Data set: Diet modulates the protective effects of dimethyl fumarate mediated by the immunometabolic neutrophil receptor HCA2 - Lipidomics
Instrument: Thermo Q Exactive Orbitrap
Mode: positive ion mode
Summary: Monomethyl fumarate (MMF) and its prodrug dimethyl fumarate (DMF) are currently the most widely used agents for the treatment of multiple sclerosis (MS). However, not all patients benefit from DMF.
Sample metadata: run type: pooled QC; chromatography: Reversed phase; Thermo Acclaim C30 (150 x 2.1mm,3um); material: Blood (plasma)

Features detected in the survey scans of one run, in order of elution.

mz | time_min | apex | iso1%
884.554 | 3.00 | 1.0e7 | 129
855.203 | 3.00 | 9.3e6 | 155
869.878 | 3.00 | 8.7e6 | 150
913.904 | 3.00 | 8.2e6 | 156
928.580 | 3.00 | 7.4e6 | 124
840.527 | 3.00 | 7.1e6 | 127
825.853 | 3.00 | 6.8e6 | 56
943.255 | 3.00 | 5.7e6 | 137
900.905 | 3.00 | 5.3e6 | -
957.931 | 3.00 | 5.1e6 | 147
756.477 | 3.00 | 5.0e6 | -
913.584 | 3.00 | 4.9e6 | 82
935.595 | 3.00 | 4.8e6 | -
987.615 | 3.00 | 3.9e6 | -
869.557 | 3.00 | 3.7e6 | 137
856.880 | 3.00 | 3.3e6 | -
944.594 | 3.00 | 2.8e6 | -
930.926 | 3.00 | 2.8e6 | -
864.539 | 3.00 | 2.6e6 | 88
857.216 | 3.00 | 2.3e6 | -
629.741 | 3.00 | 2.3e6 | 171
842.540 | 3.00 | 1.9e6 | -
673.768 | 3.00 | 1.8e6 | 89
878.878 | 3.00 | 1.8e6 | -
945.267 | 3.00 | 1.6e6 | -
847.544 | 3.04 | 4.9e6 | 60
796.502 | 3.04 | 4.5e6 | 91
973.945 | 3.04 | 2.2e6 | -
459.245 | 3.09 | 8.8e6 | -
811.177 | 3.09 | 6.2e6 | 100
1029.621 | 3.09 | 5.0e6 | -
886.230 | 3.09 | 4.5e6 | 93
825.532 | 3.09 | 4.2e6 | -
700.943 | 3.09 | 4.0e6 | -
767.484 | 3.09 | 3.7e6 | -
849.863 | 3.09 | 3.6e6 | -
901.574 | 3.09 | 3.5e6 | -
722.955 | 3.09 | 3.2e6 | 117
734.715 | 3.09 | 1.9e6 | -
782.495 | 3.14 | 4.0e6 | -
992.614 | 3.14 | 3.8e6 | -
820.512 | 3.14 | 3.2e6 | -
690.187 | 3.14 | 2.2e6 | -
826.187 | 3.17 | 6.6e6 | -
1535.995 | 3.17 | 4.0e6 | -
572.367 | 3.21 | 1.0e7 | -
528.389 | 3.26 | 1.0e7 | -
454.290 | 3.26 | 7.3e6 | -
1561.009 | 3.26 | 7.0e6 | -
511.386 | 3.26 | 4.8e6 | -
1072.723 | 3.29 | 9.6e6 | 50
797.171 | 3.29 | 4.3e6 | -
782.161 | 3.29 | 2.8e6 | -
762.492 | 3.33 | 3.0e6 | 81
1069.185 | 3.33 | 2.9e6 | -
1090.690 | 3.33 | 2.2e6 | -
777.500 | 3.33 | 2.2e6 | -
485.260 | 3.38 | 1.1e7 | 28
718.465 | 3.38 | 1.1e7 | 84
480.305 | 3.38 | 7.4e6 | -
487.349 | 3.38 | 5.8e6 | -
747.816 | 3.38 | 5.8e6 | 105
1047.169 | 3.38 | 5.1e6 | -
560.307 | 3.38 | 4.8e6 | -
551.377 | 3.38 | 3.9e6 | -
1081.651 | 3.38 | 2.7e6 | -
1046.665 | 3.38 | 2.4e6 | 81
540.362 | 3.42 | 1.1e7 | 26
1002.643 | 3.42 | 7.3e6 | 97
733.140 | 3.42 | 6.5e6 | 147
1024.655 | 3.42 | 4.3e6 | 149
901.581 | 3.42 | 3.2e6 | 61
1091.694 | 3.42 | 2.7e6 | -
923.595 | 3.42 | 1.7e6 | -
592.725 | 3.42 | 1.4e6 | -
980.629 | 3.47 | 9.7e6 | 108
804.482 | 3.47 | 5.3e6 | 71
826.495 | 3.47 | 4.5e6 | 100
857.556 | 3.47 | 4.3e6 | 83
848.508 | 3.47 | 4.0e6 | 88
795.969 | 3.47 | 3.9e6 | 79
870.521 | 3.47 | 3.6e6 | 92
835.544 | 3.47 | 3.4e6 | 109
879.569 | 3.47 | 3.0e6 | 92
840.497 | 3.47 | 2.6e6 | 52
892.534 | 3.47 | 2.4e6 | 96
928.591 | 3.47 | 2.3e6 | -
748.485 | 3.47 | 2.2e6 | 126
862.007 | 3.47 | 1.8e6 | 98
915.049 | 3.47 | 1.8e6 | -
521.340 | 3.47 | 1.3e6 | -
595.386 | 3.47 | 1.2e6 | 103
950.604 | 3.47 | 1.1e6 | -
570.349 | 3.51 | 8.0e6 | 33
480.341 | 3.51 | 6.4e6 | 26
862.051 | 3.51 | 4.6e6 | 73
817.981 | 3.51 | 3.5e6 | 87
782.468 | 3.51 | 3.5e6 | 54
813.530 | 3.51 | 3.2e6 | 76
884.063 | 3.51 | 3.0e6 | 75
773.956 | 3.51 | 2.9e6 | 98
906.077 | 3.51 | 2.3e6 | 132
769.505 | 3.51 | 2.3e6 | 57
791.518 | 3.51 | 2.2e6 | 130
760.457 | 3.51 | 1.9e6 | 64
511.276 | 3.51 | 1.4e6 | -
577.715 | 3.51 | 1.3e6 | -
639.749 | 3.51 | 8.8e5 | -
542.318 | 3.51 | 8.7e5 | -
586.387 | 3.55 | 8.7e6 | 94
818.025 | 3.55 | 4.4e6 | 112
309.276 | 3.55 | 2.2e6 | -
751.943 | 3.55 | 2.1e6 | 89
679.413 | 3.55 | 1.2e6 | -
747.993 | 3.55 | 1.1e6 | -
729.930 | 3.55 | 8.1e5 | -
784.573 | 3.55 | 6.8e5 | -
840.039 | 3.60 | 4.1e6 | 85
571.712 | 3.60 | 3.9e6 | 95
445.266 | 3.60 | 1.7e6 | -
557.037 | 3.60 | 1.4e6 | 133
598.382 | 3.60 | 1.2e6 | -
1137.517 | 3.60 | 1.0e6 | -
725.478 | 3.60 | 6.8e5 | -
532.334 | 3.65 | 1.2e7 | 26
796.012 | 3.65 | 5.3e6 | 74
773.999 | 3.65 | 4.0e6 | 80
473.260 | 3.65 | 3.4e6 | 24
1125.517 | 3.65 | 2.5e6 | 72
751.986 | 3.65 | 2.4e6 | 78
492.341 | 3.65 | 1.3e6 | -
1238.723 | 3.65 | 1.3e6 | 64
1111.501 | 3.65 | 8.8e5 | -
1282.748 | 3.65 | 8.1e5 | 123
738.487 | 3.70 | 6.6e6 | 113
676.230 | 3.70 | 4.8e6 | 41
716.474 | 3.70 | 3.8e6 | 92
614.177 | 3.70 | 2.7e6 | 35
1194.697 | 3.70 | 1.7e6 | 74
1150.671 | 3.70 | 1.6e6 | -
729.973 | 3.70 | 1.3e6 | -
657.199 | 3.70 | 1.2e6 | -
536.367 | 3.74 | 8.6e6 | 30
530.355 | 3.74 | 3.1e6 | 29
694.461 | 3.74 | 2.4e6 | 103
558.349 | 3.74 | 1.8e6 | -
684.159 | 3.74 | 1.2e6 | -
632.166 | 3.74 | 8.0e5 | -
371.098 | 3.79 | 5.2e6 | -
428.371 | 3.82 | 4.0e6 | -
1041.678 | 3.82 | 1.8e6 | -
1067.696 | 3.82 | 1.8e6 | -
596.365 | 3.82 | 8.5e5 | -
562.323 | 3.87 | 1.0e7 | 27
1139.535 | 3.87 | 9.2e6 | 70
650.435 | 3.87 | 4.5e6 | -
574.383 | 3.87 | 3.9e6 | 35
614.337 | 3.87 | 3.2e6 | -
1162.519 | 3.87 | 2.6e6 | 36
1137.698 | 3.90 | 6.8e6 | -
600.399 | 3.90 | 2.3e6 | -
808.030 | 3.94 | 4.3e6 | 99
1596.081 | 3.97 | 3.3e6 | -
1103.704 | 3.97 | 3.1e6 | -
1059.723 | 3.97 | 2.5e6 | -
1366.389 | 3.97 | 2.2e6 | -
1070.213 | 4.00 | 1.2e7 | 27
1331.393 | 4.00 | 1.2e7 | 183
1571.090 | 4.00 | 7.5e6 | -
1365.886 | 4.00 | 4.1e6 | -
1085.684 | 4.04 | 5.2e6 | 78
1059.221 | 4.04 | 3.9e6 | -
341.303 | 4.04 | 2.4e6 | -
1073.745 | 4.07 | 1.3e7 | 60
1095.726 | 4.07 | 4.4e6 | -
482.321 | 4.10 | 1.3e7 | 30
1027.664 | 4.10 | 2.7e6 | -
520.337 | 4.10 | 1.5e6 | -
572.365 | 4.16 | 8.2e6 | 23
614.337 | 4.16 | 3.3e6 | 30
594.409 | 4.18 | 3.7e6 | 31
913.331 | 4.18 | 1.1e6 | -
544.335 | 4.18 | 9.6e5 | -
617.176 | 4.18 | 7.3e5 | -
523.356 | 4.18 | 6.5e5 | -
696.521 | 4.18 | 5.0e5 | -
576.399 | 4.21 | 1.6e6 | -
368.313 | 4.21 | 4.1e5 | -
338.340 | 4.21 | 4.0e5 | -
771.641 | 4.23 | 5.4e6 | 54
793.623 | 4.23 | 5.2e6 | 50
408.306 | 4.23 | 4.1e6 | 26
362.300 | 4.23 | 1.6e6 | -
406.290 | 4.23 | 1.5e6 | 27
424.280 | 4.23 | 1.4e6 | 32
266.171 | 4.23 | 1.3e6 | -
250.176 | 4.23 | 8.8e5 | -
1018.682 | 4.23 | 2.9e5 | -
334.306 | 4.23 | 2.6e5 | -
445.372 | 4.23 | 2.5e5 | -
